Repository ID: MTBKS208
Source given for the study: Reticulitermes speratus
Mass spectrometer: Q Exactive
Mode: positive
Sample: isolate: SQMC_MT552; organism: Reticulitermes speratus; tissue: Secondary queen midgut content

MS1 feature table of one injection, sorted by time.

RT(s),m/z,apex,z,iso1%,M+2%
2615,1203.3369,6.3e4,-,-,-
2615,712.6443,5.7e4,1,53,-
2615,725.6495,2.4e4,-,-,-
2617,993.7020,7.6e4,1,61,-
2617,846.7186,5.1e4,1,72,-
2617,810.7102,4.1e4,-,-,-
2619,972.7725,1.2e5,1,71,21
2619,1068.3513,7.8e4,1,73,92
2619,853.6327,3.0e4,-,-,-
2621,832.7033,1.0e5,1,57,-
2621,829.6323,5.3e4,1,71,-
2621,743.6171,3.2e4,1,50,-
2623,759.5904,1.0e5,1,53,14
2623,1003.7437,5.6e4,1,62,-
2623,887.6897,4.6e4,1,78,-
2623,373.9007,2.2e4,-,-,-
2623,304.1887,2.2e4,-,-,-
2625,781.6324,7.2e4,1,67,-
2625,901.6521,2.6e4,-,-,-
2625,843.7132,2.4e4,-,-,-
2626,859.7226,3.9e4,-,-,-
2631,889.6541,1.1e5,1,54,-
2631,623.5400,8.1e4,1,49,-
2631,793.6317,8.0e4,-,-,-
2631,855.6481,5.9e4,1,74,-
2631,704.6563,2.3e4,-,-,-
2631,344.0344,2.3e4,-,-,-
2633,661.4963,3.2e4,1,61,-
2633,649.4960,2.6e4,-,-,-
2633,839.6753,2.4e4,-,-,-
2635,611.5401,6.9e4,1,53,-
2635,680.6923,4.5e4,-,-,-
2635,826.6929,2.4e4,-,-,-
2635,304.3033,2.2e4,-,-,-
2637,819.6480,1.0e5,1,73,-
2637,972.7721,6.3e4,-,-,-
2637,900.6997,2.3e4,-,-,-
2639,724.7183,5.9e4,1,47,-
2639,726.6613,5.3e4,1,54,-
2639,762.2190,2.4e4,-,-,-
2639,239.2005,2.1e4,-,-,-
2639,1003.7443,2.1e4,-,-,-
2641,1019.7179,9.2e4,-,-,-
2641,881.6639,5.3e4,-,-,-
2641,885.7394,5.2e4,-,-,-
2641,843.6480,2.9e4,1,50,-
2643,846.7190,5.6e4,1,44,-
2643,828.7081,5.5e4,1,83,-
2643,865.6892,2.4e4,-,-,-
2645,822.7190,1.2e5,1,56,21
2645,757.6321,4.0e4,-,-,-
2646,773.6060,9.1e4,1,53,29
2646,304.2664,6.3e4,-,-,-
2646,856.7246,4.5e4,1,64,-
2646,633.5223,3.2e4,-,-,-
2646,687.5716,3.2e4,-,-,-
2646,267.1590,2.3e4,-,-,-
2648,756.7019,5.2e4,1,52,-
2648,304.2716,2.6e4,-,-,-
2650,920.7564,1.1e5,1,59,-
2650,941.6853,5.8e4,1,70,25
2650,734.5875,2.6e4,-,-,-
2650,877.6540,2.3e4,-,-,-
2652,883.7432,9.6e4,-,-,-
2652,1278.3541,6.1e4,1,59,37
2652,1276.3561,4.3e4,1,108,-
2652,899.6956,3.9e4,-,-,-
2652,826.6922,2.3e4,-,-,-
2655,626.6089,4.3e4,-,-,-
2657,854.7236,4.5e4,-,-,-
2657,890.5874,2.5e4,-,-,-
2661,1142.3700,3.7e4,-,-,-
2661,379.2488,2.3e4,-,-,-
2661,1145.3671,2.2e4,-,-,-
2662,848.7349,1.3e5,1,53,20
2662,304.2628,3.5e4,-,-,-
2662,333.9743,2.3e4,-,-,-
2664,342.9628,2.3e4,-,-,-
2666,916.5708,2.4e4,-,-,-
2668,837.6374,9.6e4,1,49,-
2668,946.7717,8.7e4,1,55,-
2668,908.7562,7.5e4,1,53,26
2668,795.6477,6.5e4,1,57,26
2668,967.7005,3.3e4,1,67,-
2670,929.6860,4.7e4,1,53,-
2670,269.1747,2.4e4,-,-,-
2670,694.7077,2.3e4,-,-,-
2672,840.7087,2.2e4,-,-,-
2673,738.7339,3.0e4,-,-,-
2675,817.7119,1.2e5,-,-,-
2675,821.6632,2.9e4,1,77,-
2675,739.7370,2.5e4,-,-,-
2675,762.6097,2.4e4,-,-,-
2677,870.7400,1.1e5,1,40,-
2677,768.7437,3.1e4,-,-,-
2677,880.7188,2.7e4,-,-,-
2678,891.6694,4.6e4,1,41,-
2680,901.7110,8.9e4,1,54,-
2680,850.7080,2.2e4,-,-,-
2682,898.7628,1.3e5,-,-,-
